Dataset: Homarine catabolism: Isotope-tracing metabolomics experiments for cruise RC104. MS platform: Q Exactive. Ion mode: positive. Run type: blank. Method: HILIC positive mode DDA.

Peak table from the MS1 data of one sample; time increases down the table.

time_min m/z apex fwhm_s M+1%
2.36 370.1703 3.6e5 6 14
2.36 137.0708 8.4e4 18 -
2.36 382.1702 5.2e4 9 -
2.36 335.1331 5.0e4 5 -
2.36 398.2015 4.7e4 6 -
2.39 202.1799 1.5e6 15 12
2.39 151.0964 8.5e5 7 7
2.39 168.1229 7.1e5 7 7
2.39 239.1387 4.7e5 8 12
2.39 284.1337 3.0e5 5 -
2.39 312.1649 2.6e5 5 13
2.39 267.1071 9.6e4 5 -
2.39 155.1065 5.2e4 11 -
2.39 132.1019 5.0e4 12 -
2.39 196.1542 3.9e4 7 -
2.39 358.2067 3.7e4 5 -
2.39 102.0916 3.6e4 49 -
2.39 188.1280 3.4e4 15 -
2.39 204.1228 2.8e4 7 -
2.39 340.1598 2.7e4 6 -
2.41 284.1700 2.1e6 5 12
2.41 217.1069 1.2e6 5 10
2.41 280.1752 8.5e5 5 12
2.41 252.1439 8.0e5 5 10
2.41 267.1435 7.4e5 5 11
2.41 173.0807 5.0e5 5 8
2.41 235.1174 4.1e5 5 -
2.41 249.1330 2.8e5 5 -
2.41 257.0992 2.6e5 5 -
2.41 298.1493 1.7e5 5 -
2.41 99.0444 1.7e5 5 -
2.41 174.1123 8.6e4 22 11
2.41 155.0701 8.3e4 5 -
2.41 110.0603 7.5e4 23 -
2.41 372.2490 7.4e4 5 -
2.41 211.1439 7.1e4 5 -
2.41 111.0443 6.7e4 5 -
2.41 312.2013 6.0e4 4 -
2.41 342.1754 5.4e4 12 -
2.41 231.1701 5.0e4 7 -
2.41 314.1805 4.8e4 5 -
2.41 281.1228 4.8e4 5 -
2.41 371.2649 3.4e4 5 -
2.41 325.2118 3.3e4 5 -
2.41 126.0549 3.3e4 17 -
2.41 98.9845 3.2e4 7 -
2.41 161.0807 2.9e4 4 -
2.41 354.1754 2.8e4 7 -
2.41 485.3331 2.7e4 5 -
2.42 206.1385 7.9e4 10 -
2.42 292.1386 4.5e4 17 -
2.42 264.1075 4.1e4 37 -
2.42 188.1392 3.9e4 7 -
2.55 165.0676 3.5e4 66 -
2.55 124.0412 3.1e4 39 -
2.62 217.1068 6.2e4 9 -
2.67 111.0555 7.1e4 30 -
2.67 175.0963 3.3e4 54 -
2.77 96.0448 3.3e5 30 6
2.80 98.0968 7.2e4 42 -
2.97 163.1327 1.3e5 76 -
3.02 128.9535 2.7e5 78 -
3.02 62.9824 6.1e4 141 -
3.02 80.9484 3.3e4 9 -
3.05 97.0400 9.3e4 33 5
3.64 279.0448 2.8e4 31 -
3.69 212.1431 4.3e4 352 -
3.74 121.0397 2.4e5 28 5
3.74 139.0501 2.1e5 28 6
3.94 116.0708 1.3e5 25 5
4.04 150.1124 3.8e5 46 -
4.18 144.0654 3.8e4 131 -
4.43 209.1021 6.5e4 40 10
4.45 226.1282 3.9e4 34 -
4.50 88.0762 2.7e5 25 4
4.53 144.1382 9.6e4 22 -
4.60 115.0867 6.4e4 28 8
4.67 254.1608 2.8e4 28 -
4.82 84.0579 4.1e4 389 -
4.97 141.1133 5.8e4 31 9
5.10 107.9670 1.2e5 76 -
5.17 192.9443 3.1e4 58 -
5.22 148.9933 3.5e4 70 -
5.24 136.0617 4.0e4 36 -
5.32 188.9575 2.4e5 79 5
5.49 163.1327 1.4e5 87 -
5.52 114.0664 4.1e4 28 -
5.67 163.1327 1.2e5 18 -
5.89 163.1327 1.3e5 36 -
6.09 144.0687 4.7e4 25 -
6.14 146.0753 7.7e5 28 -
6.14 138.0548 6.7e5 28 7
6.14 145.0720 2.1e5 27 -
6.14 145.0783 1.2e5 27 -
6.31 90.0918 3.5e5 24 4
6.36 61.0403 1.4e5 18 -
6.36 166.0861 4.3e4 40 -
6.36 128.1310 3.0e4 37 -
6.41 202.1800 2.7e4 10 -
6.43 174.1364 7.2e4 34 -
6.46 240.1420 2.8e4 217 -
6.48 195.1227 2.9e4 29 -
6.51 182.1022 3.1e4 32 -
6.78 118.1227 2.4e5 22 7
6.90 100.1124 5.8e4 37 -
6.92 163.1327 1.2e5 198 -
6.92 225.2071 6.1e4 266 -
7.05 139.0725 6.1e4 22 -
7.10 157.0831 5.1e4 19 -
7.15 130.1590 3.2e5 34 8
7.17 128.9535 1.9e5 110 -
7.20 113.1075 3.6e5 28 5
7.22 144.1018 6.4e4 20 10
7.25 162.1123 3.6e4 14 -
7.27 128.0696 7.6e4 9 -
7.27 144.9273 4.7e4 120 -
7.29 340.1546 3.2e4 22 21
7.34 62.9824 4.3e4 141 -
7.36 127.0727 4.4e6 20 3
7.36 94.5459 3.1e4 28 -
7.39 76.0763 4.1e4 20 -
7.41 285.1441 7.2e4 26 -
7.51 157.0971 2.0e5 21 8
7.51 132.1019 6.9e4 51 -
7.56 87.0921 1.0e5 124 7
7.61 88.1125 4.7e4 22 -
7.78 151.0351 4.3e4 61 15
7.85 62.0607 1.8e5 260 -
7.88 118.0863 4.8e6 19 0
7.88 119.0897 2.6e5 19 2
7.97 107.9670 9.2e4 6 -
7.97 180.1089 8.3e4 11 -
7.97 156.9905 6.0e4 6 -
7.97 209.0517 5.2e4 6 -
7.97 195.1226 3.7e4 6 -
7.97 225.0292 3.6e4 9 -
7.97 176.1392 3.2e4 6 -
7.99 155.0538 1.6e5 17 3
7.99 133.0719 1.4e5 17 5
8.02 186.9439 4.6e4 96 -
8.07 198.0759 4.8e4 17 16
8.24 120.9723 5.6e4 81 14
8.29 275.0906 3.2e4 72 15
8.31 163.0326 3.9e4 62 14
8.33 197.0082 5.2e4 37 11
8.33 137.9837 3.0e4 85 -
8.36 102.1280 5.9e4 46 -
8.40 122.0064 1.2e5 69 -
8.43 138.0548 5.1e5 19 7
8.45 95.0442 8.1e4 38 -
8.48 318.1116 3.5e4 56 -
8.52 190.1072 1.8e5 174 10
8.52 139.0500 1.6e5 20 6
8.57 124.8973 3.0e4 60 -
8.59 126.8953 3.3e4 60 -
8.64 178.1072 1.4e5 23 8
8.64 241.9597 3.2e4 53 -
8.67 148.0966 3.6e4 20 -
8.72 225.9822 1.8e5 53 -
8.72 283.9061 4.5e4 50 13
8.72 243.9577 3.0e4 51 -
8.74 82.0142 6.0e4 46 -
8.79 229.9777 2.9e4 50 -
8.81 162.1123 7.7e4 21 9
8.81 189.1596 6.2e4 31 -
8.86 152.0565 6.5e4 18 -
8.88 227.9801 2.0e5 53 -
8.91 158.1538 2.9e5 40 11
8.93 82.0142 5.9e4 11 -
8.95 184.9557 3.0e4 53 -
8.98 121.0319 7.2e4 18 -
9.05 129.1022 5.9e4 16 -
9.05 186.9537 3.6e4 51 -
9.05 171.0489 3.4e4 54 -
9.09 143.0814 3.2e5 17 7
9.14 140.0211 3.4e4 100 -
9.17 197.0394 3.3e4 51 -
9.17 166.0708 3.1e4 94 -
9.21 181.0306 1.0e5 44 -
9.21 312.9998 3.6e4 40 -
9.24 183.0283 3.0e4 41 -
9.24 165.0638 2.9e4 48 -
9.24 288.8615 2.7e4 50 -
9.26 173.0469 3.3e4 54 -
9.28 139.0177 6.6e5 125 -
9.31 161.0919 3.6e4 23 -
9.31 167.0676 3.2e4 61 -
9.31 125.0445 2.7e4 63 -
9.33 82.0143 7.0e4 7 -
9.36 97.9917 2.4e5 106 -
9.36 155.0813 1.5e5 16 7
9.36 100.0246 4.6e4 70 -
9.45 101.1076 4.6e4 164 -
9.52 106.0865 4.7e5 20 4
9.52 116.0707 4.0e5 17 5
9.57 239.9566 3.0e4 33 -
9.69 144.1017 6.3e4 20 -
9.69 143.0674 2.8e4 17 -
9.71 194.0844 7.5e4 78 -
9.78 757.0161 4.4e4 36 -
9.83 163.1327 1.4e5 17 -
9.88 759.0129 3.7e4 35 -
9.88 755.0188 3.2e4 35 -
9.92 132.1018 1.0e6 17 6
9.95 143.0814 3.5e4 19 -
10.15 162.1122 6.8e4 12 -
10.17 389.0557 3.0e4 44 -
10.19 136.0467 5.3e4 14 -
10.22 135.0473 5.9e6 17 5
10.22 606.0611 5.5e4 33 -
10.22 552.5580 3.3e4 13 -
10.24 551.0610 1.6e5 40 -
10.24 723.0511 4.6e4 43 -
10.24 395.0470 3.9e4 41 -
10.24 604.0638 3.3e4 26 -
10.26 713.0658 2.8e6 49 10
10.26 711.0688 2.4e6 49 10
10.26 709.0718 1.2e6 48 -
10.26 719.0570 5.5e5 48 5
10.26 338.0496 4.6e5 45 -
10.26 177.0433 3.7e5 41 -
10.26 340.0468 3.5e5 47 -
10.26 446.0531 1.6e5 35 27
10.26 444.0560 1.3e5 36 -
10.26 146.1174 1.3e5 17 10
10.26 339.0481 8.1e4 28 -
10.26 391.0527 7.4e4 41 -
10.26 607.0593 7.2e4 31 -
10.26 418.5528 4.5e4 33 -
10.26 442.0590 4.2e4 35 35
10.26 716.0245 3.6e4 69 -
10.28 717.0598 1.3e6 49 -
10.28 554.0565 2.0e5 35 -
10.28 181.0374 1.1e5 44 -
10.28 550.0623 1.1e5 33 -
10.28 393.0497 8.5e4 40 -
10.28 497.0590 5.1e4 36 -
10.28 608.0582 4.7e4 20 -
10.28 609.0561 4.4e4 24 -
10.28 420.5498 3.9e4 29 -
10.28 417.5542 3.5e4 22 -
10.28 312.5466 3.3e4 34 -
10.28 720.0185 3.3e4 70 -
10.28 310.5494 2.9e4 35 -
10.28 341.0448 2.7e4 32 -
10.30 179.0403 3.5e5 43 -
10.30 707.0749 2.8e5 49 8
10.30 336.0526 2.1e5 48 -
10.30 716.0599 1.8e5 41 -
10.30 555.0550 1.3e5 36 -
10.30 556.0535 7.9e4 37 43
10.30 283.0495 6.5e4 51 -
10.30 344.0408 3.6e4 43 -
10.30 870.0788 3.3e4 21 -
10.32 553.0580 2.3e5 39 -
10.32 552.0595 2.3e5 39 -
10.32 605.0622 5.8e4 30 -
10.32 501.0532 5.5e4 37 -
10.32 718.0211 4.0e4 66 -
10.32 450.0472 3.6e4 36 -
10.32 551.5598 2.7e4 22 -
10.34 129.0658 1.4e6 16 5
10.34 710.0692 1.1e5 41 -
10.34 873.0741 9.5e4 29 85
10.34 718.0566 8.2e4 41 -
10.34 499.0560 6.3e4 43 -
10.37 207.9832 1.1e5 70 -
10.37 183.9833 9.8e4 71 -
10.37 872.0754 7.8e4 28 -
10.37 287.0436 7.2e4 43 -
10.37 871.0766 5.1e4 32 -
10.37 185.9804 3.9e4 69 -
10.37 311.5480 3.5e4 35 -
10.39 342.0438 1.3e5 52 -
10.39 285.0465 1.0e5 47 -
10.39 217.9627 6.0e4 73 -
10.39 445.0545 4.8e4 28 -
10.39 178.1224 3.4e4 29 -
10.41 181.9861 9.2e4 71 -
10.41 219.9598 8.0e4 71 -
10.41 170.0095 5.2e4 63 16
10.43 419.5515 5.1e4 25 -
10.46 236.1489 3.6e4 18 -
10.46 337.0510 3.6e4 28 -
10.46 549.0638 3.0e4 40 -
10.48 198.0038 1.2e5 79 -
10.48 88.0641 4.1e4 63 -
10.52 209.9804 4.5e4 70 -
10.59 221.9569 4.5e4 72 -
10.64 194.0095 6.7e5 79 5
10.64 122.0965 5.9e5 273 -
10.64 111.0919 2.1e5 69 -
10.64 85.0765 1.8e5 118 -
10.64 163.1327 1.4e5 23 -
10.64 205.9862 9.0e4 73 -
10.64 211.9840 9.0e4 72 -
10.64 82.0142 4.9e4 44 -
10.68 168.9538 3.9e4 67 -
10.68 199.0137 2.9e4 63 -
10.70 166.9567 8.4e4 71 -
10.70 164.9596 8.2e4 71 -
10.75 156.9773 3.6e4 69 -
10.77 196.0066 5.4e5 79 -
10.77 170.9935 1.2e5 80 -
10.77 172.9906 9.0e4 81 -
10.77 195.0103 8.8e4 48 -
10.79 114.5585 1.5e5 356 -
10.79 209.9870 1.3e5 73 -
10.82 200.0074 1.6e5 73 -
10.86 168.9605 6.6e4 65 -
10.88 198.0103 4.9e5 76 -
10.88 82.0142 7.4e4 15 -
10.88 176.1279 5.7e4 15 -
10.91 152.9829 2.1e5 79 13
10.91 158.9809 1.0e5 63 -
10.91 174.9944 5.7e4 72 -
10.91 200.0434 3.8e4 52 -
10.93 143.0034 1.2e5 48 -
10.93 161.0140 5.8e4 37 14
10.93 115.9576 5.7e4 37 -
10.95 156.9839 3.3e5 65 -
10.95 82.0143 8.1e4 7 -
10.95 170.9575 4.0e4 61 -
10.97 159.0763 1.0e5 14 -
11.02 185.0307 4.6e4 55 -
11.02 198.9649 3.7e4 58 -
11.02 291.9328 3.3e4 33 -
11.04 291.9262 5.1e4 48 22
11.07 252.1438 1.6e5 19 11
11.07 159.0169 1.4e5 41 -
11.07 183.0337 1.3e5 61 -
11.07 289.9291 8.8e4 46 -
11.07 287.9319 5.6e4 46 27
11.07 293.9299 4.0e4 30 -
11.07 95.0495 3.1e4 25 -
11.09 182.0327 1.1e6 61 6
11.09 141.0063 3.4e5 42 11
11.09 294.8846 3.0e4 14 -
11.12 186.0274 5.1e4 48 -
11.12 259.9865 3.3e4 15 -
11.14 257.9892 3.6e4 19 -
11.14 161.0919 3.6e4 22 -
11.16 198.9968 7.5e4 11 -
11.16 240.0218 5.3e4 197 19
11.16 214.9743 4.7e4 10 -
11.16 200.9941 4.6e4 10 23
11.23 166.0460 6.3e5 35 -
11.23 115.1231 7.8e4 385 -
11.23 120.0656 3.1e4 18 -
11.25 314.0002 5.3e4 192 -
11.25 146.9802 5.2e4 315 -
11.28 179.0735 1.7e5 14 -
11.28 156.9905 4.0e4 116 -
11.28 267.9761 2.7e4 189 27
11.30 245.1130 2.4e5 17 12
11.30 165.0639 7.1e4 39 -
11.30 226.0211 3.4e4 190 -
11.33 164.0667 7.4e6 200 6
11.33 183.0283 2.1e5 190 -
11.33 199.0412 1.3e5 190 -
11.33 64.0165 8.2e4 194 -
11.35 165.0676 9.5e5 198 8
11.35 130.0470 1.2e5 17 -
11.35 269.0101 7.8e4 190 -
11.37 122.0064 1.7e5 192 -
11.37 144.9820 1.0e5 455 -
11.39 90.0554 8.2e4 18 -
11.39 258.1098 6.2e4 15 -
11.39 105.0426 3.6e4 139 -
11.39 151.0351 3.1e4 196 -
11.42 132.0767 1.5e5 15 -
11.42 241.0186 5.4e4 189 -
11.44 181.0306 7.3e5 190 -
11.44 314.9973 6.0e4 191 -
11.44 123.0489 3.0e4 17 -
11.51 239.0211 1.2e5 191 -
11.51 195.9742 3.9e4 30 -
11.51 95.0495 3.2e4 19 -
11.51 73.0654 3.2e4 35 -
11.56 90.0918 1.4e6 40 4
11.56 82.0143 2.6e5 201 -
11.58 437.9962 3.7e4 180 -
11.61 225.0204 1.2e5 190 -
11.61 73.5323 4.9e4 114 -
11.63 75.1004 7.1e4 762 -
11.63 89.1078 2.9e4 191 -
11.66 147.0763 8.0e4 17 -
11.66 60.0581 3.0e4 35 -
11.68 312.9998 2.2e5 190 -
11.68 84.0642 1.3e5 280 -
11.68 130.0498 4.6e4 18 -
11.68 201.0388 4.0e4 190 -
11.68 396.9696 3.6e4 189 -
11.73 102.0341 1.4e5 60 -
11.77 207.0725 3.9e4 211 19
11.77 123.0315 3.3e4 28 -
11.80 166.0460 7.3e5 18 -
11.80 339.2638 5.1e4 199 -
11.80 132.1019 4.4e4 20 -
11.82 123.0488 3.9e4 21 -
